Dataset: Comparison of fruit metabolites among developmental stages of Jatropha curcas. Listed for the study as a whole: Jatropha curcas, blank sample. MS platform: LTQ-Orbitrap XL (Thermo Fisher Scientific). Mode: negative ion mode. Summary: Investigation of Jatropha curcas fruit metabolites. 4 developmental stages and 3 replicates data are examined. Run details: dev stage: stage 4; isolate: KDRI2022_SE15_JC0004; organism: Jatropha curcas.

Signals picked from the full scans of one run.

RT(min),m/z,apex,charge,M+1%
17.44,397.186,3.4e5,1,34
17.44,672.157,3.0e5,2,76
17.44,337.019,2.2e5,-,-
17.44,1299.316,2.0e5,1,53
17.44,425.087,1.6e5,-,-
17.44,209.045,1.1e5,-,-
17.44,640.130,9.7e4,-,-
17.44,289.071,9.2e4,-,-
17.44,819.254,7.8e4,-,-
17.44,667.130,7.8e4,-,-
17.47,403.124,2.4e5,-,-
17.47,484.037,1.4e5,2,73
17.47,656.056,1.3e5,2,80
17.50,747.270,2.4e5,-,-
17.50,190.054,1.9e5,-,-
17.50,1029.265,1.1e5,-,-
17.50,463.126,1.1e5,-,-
17.50,234.044,9.4e4,-,-
17.53,1256.139,5.0e5,1,59
17.53,627.566,3.3e5,2,50
17.53,361.113,3.0e5,-,-
17.53,327.108,1.5e5,-,-
17.53,373.113,1.3e5,-,-
17.53,297.097,1.2e5,-,-
17.53,541.118,9.6e4,-,-
17.56,487.100,6.6e5,1,22
17.56,671.092,5.4e5,1,30
17.56,514.119,2.7e5,1,24
17.56,903.254,2.4e5,-,-
17.56,627.155,1.3e5,-,-
17.56,495.076,1.2e5,-,-
17.56,1072.299,1.1e5,1,67
17.56,797.139,1.0e5,-,-
17.56,599.129,9.6e4,-,-
17.59,769.196,4.3e5,1,38
17.59,467.154,1.4e5,-,-
17.59,728.269,1.3e5,1,74
17.59,759.167,8.1e4,-,-
17.59,415.136,7.7e4,-,-
17.62,306.145,3.6e5,-,-
17.62,260.140,2.2e5,-,-
17.62,973.265,9.0e4,-,-
17.62,583.201,7.5e4,-,-
17.64,461.111,3.6e5,-,-
17.64,359.097,1.7e5,-,-
17.64,775.265,1.2e5,1,44
17.64,537.196,1.1e5,-,-
17.64,625.103,9.3e4,-,-
17.64,1153.081,7.3e4,-,-
17.67,672.242,4.2e5,1,32
17.67,647.275,4.0e5,1,25
17.67,572.054,3.8e5,2,58
17.67,401.108,3.5e5,-,-
17.67,387.129,2.5e5,-,-
17.67,299.077,1.4e5,-,-
17.67,545.100,1.1e5,-,-
17.67,543.103,1.0e5,-,-
17.67,463.087,9.5e4,-,-
17.67,503.197,8.0e4,-,-
17.70,232.119,5.3e5,-,-
17.70,503.175,1.8e5,-,-
17.70,761.249,9.4e4,-,-
17.70,581.227,8.5e4,-,-
17.70,457.170,7.6e4,-,-
17.73,591.191,3.5e5,1,28
17.73,609.144,3.1e5,-,-
17.73,967.067,1.6e5,1,38
17.73,651.155,9.4e4,-,-
17.73,939.242,8.2e4,2,91
17.76,318.109,4.3e5,-,-
17.76,576.126,3.6e5,2,83
17.76,1153.258,2.3e5,1,60
17.76,403.040,1.6e5,2,45
17.76,492.143,1.3e5,-,-
17.76,577.646,9.7e4,-,-
17.76,794.203,8.8e4,-,-
17.76,654.040,8.2e4,-,-
17.79,633.072,1.9e5,-,-
17.79,575.030,1.7e5,2,62
17.79,649.155,1.3e5,-,-
17.79,1450.794,1.1e5,-,-
17.79,426.043,7.7e4,-,-
17.82,425.165,7.0e5,-,-
17.82,463.181,2.7e5,-,-
17.82,483.030,1.3e5,2,67
17.82,814.211,1.3e5,1,69
17.82,501.079,7.4e4,-,-
17.85,526.155,5.0e5,1,27
17.85,1151.068,2.7e5,1,48
17.85,477.160,2.2e5,-,-
17.85,566.024,1.9e5,2,56
17.85,651.082,1.7e5,-,-
17.85,428.193,1.1e5,-,-
17.85,1021.054,9.7e4,1,37
17.85,145.050,7.9e4,-,-
17.88,431.118,2.2e5,-,-
17.88,189.077,2.0e5,-,-
17.88,829.072,9.4e4,-,-
17.91,389.145,5.3e5,1,16
17.91,578.152,1.2e5,-,-
17.91,435.222,7.7e4,-,-
17.94,611.160,4.7e5,1,25
17.94,347.007,3.0e5,-,-
17.94,706.577,1.8e5,2,75
17.97,445.134,4.7e5,1,28
17.97,587.254,3.4e5,-,-
17.97,341.087,2.8e5,1,17
17.97,1011.254,2.6e5,1,59
17.97,491.045,1.6e5,-,-
17.97,356.119,1.3e5,-,-
17.97,345.118,9.0e4,-,-
18.00,1083.114,3.1e5,1,43
18.00,868.240,2.4e5,2,87
18.00,513.092,2.3e5,1,26
18.00,467.035,1.8e5,-,-
18.00,943.198,1.7e5,-,-
18.00,329.100,1.7e5,-,-
18.00,473.186,1.0e5,-,-
18.00,715.608,7.5e4,-,-
18.00,507.022,7.2e4,2,44
18.02,795.212,3.2e5,2,63
18.02,318.109,2.1e5,-,-
18.02,498.017,1.7e5,2,53
18.02,998.175,1.5e5,1,61
18.02,583.202,1.3e5,1,30
18.02,685.043,9.8e4,-,-
18.02,818.214,9.3e4,2,107
18.02,199.074,7.7e4,-,-
18.02,651.038,7.4e4,-,-
18.02,636.029,7.3e4,-,-
18.05,363.141,2.9e5,-,-
18.05,576.126,2.0e5,-,-
18.05,355.103,1.3e5,-,-
18.05,319.139,1.0e5,-,-
18.05,379.160,1.0e5,-,-
18.08,635.087,1.5e5,-,-
18.08,728.269,8.8e4,-,-
18.08,747.270,8.7e4,-,-
18.08,444.922,8.3e4,-,-
18.08,415.137,8.2e4,-,-
18.08,357.119,8.1e4,-,-
18.11,950.088,3.8e5,1,55
18.11,491.176,9.8e4,-,-
18.14,647.051,1.2e5,-,-
18.14,445.098,1.1e5,-,-
18.14,461.165,1.0e5,-,-
18.14,474.540,1.0e5,-,-
18.14,485.046,8.0e4,-,-
18.17,793.186,3.8e5,2,118
18.17,958.061,2.6e5,2,98
18.17,835.353,1.0e5,-,-
18.17,975.094,9.1e4,-,-
18.20,1072.300,5.6e5,1,58
18.20,759.168,3.6e5,1,41
18.20,360.177,3.2e5,-,-
18.20,943.160,2.7e5,1,64
18.20,199.061,1.8e5,-,-
18.20,572.064,1.5e5,-,-
18.20,477.160,1.2e5,-,-
18.20,786.186,9.7e4,-,-
18.23,597.181,2.4e5,1,24
18.23,417.139,1.0e5,-,-
18.23,484.038,8.9e4,-,-
18.23,476.040,7.6e4,2,65
18.26,915.254,5.7e5,1,42
18.26,1218.358,1.8e5,1,82
18.26,627.170,1.5e5,-,-
18.26,562.040,1.5e5,2,82
18.26,650.795,1.2e5,2,65
18.26,1089.217,8.9e4,-,-
18.26,387.129,8.4e4,-,-
18.29,439.160,2.5e5,-,-
18.29,905.225,1.3e5,1,38
18.29,485.165,7.3e4,-,-
18.32,523.165,2.1e5,-,-
18.32,503.139,1.7e5,-,-
18.32,547.058,1.4e5,-,-
18.32,419.155,1.1e5,-,-
18.32,732.062,9.6e4,-,-
18.32,637.144,8.8e4,-,-
18.35,1151.067,6.7e5,1,56
18.35,674.201,4.0e5,-,-
18.35,293.124,3.3e5,-,-
18.35,576.126,2.7e5,2,72
18.35,361.069,1.9e5,-,-
18.35,766.284,1.7e5,1,32
18.35,566.024,1.7e5,2,41
18.35,545.061,1.6e5,-,-
18.35,453.152,1.2e5,-,-
18.35,579.133,1.0e5,-,-
18.38,663.191,7.0e5,1,32
18.38,755.274,2.3e5,1,58
18.38,774.186,2.1e5,1,37
18.38,315.025,2.0e5,-,-
18.38,324.030,1.3e5,-,-
18.38,324.532,1.1e5,-,-
18.40,651.072,4.8e5,-,-
18.40,744.080,2.4e5,2,65
18.40,1214.306,1.3e5,1,93
18.40,901.173,1.0e5,-,-
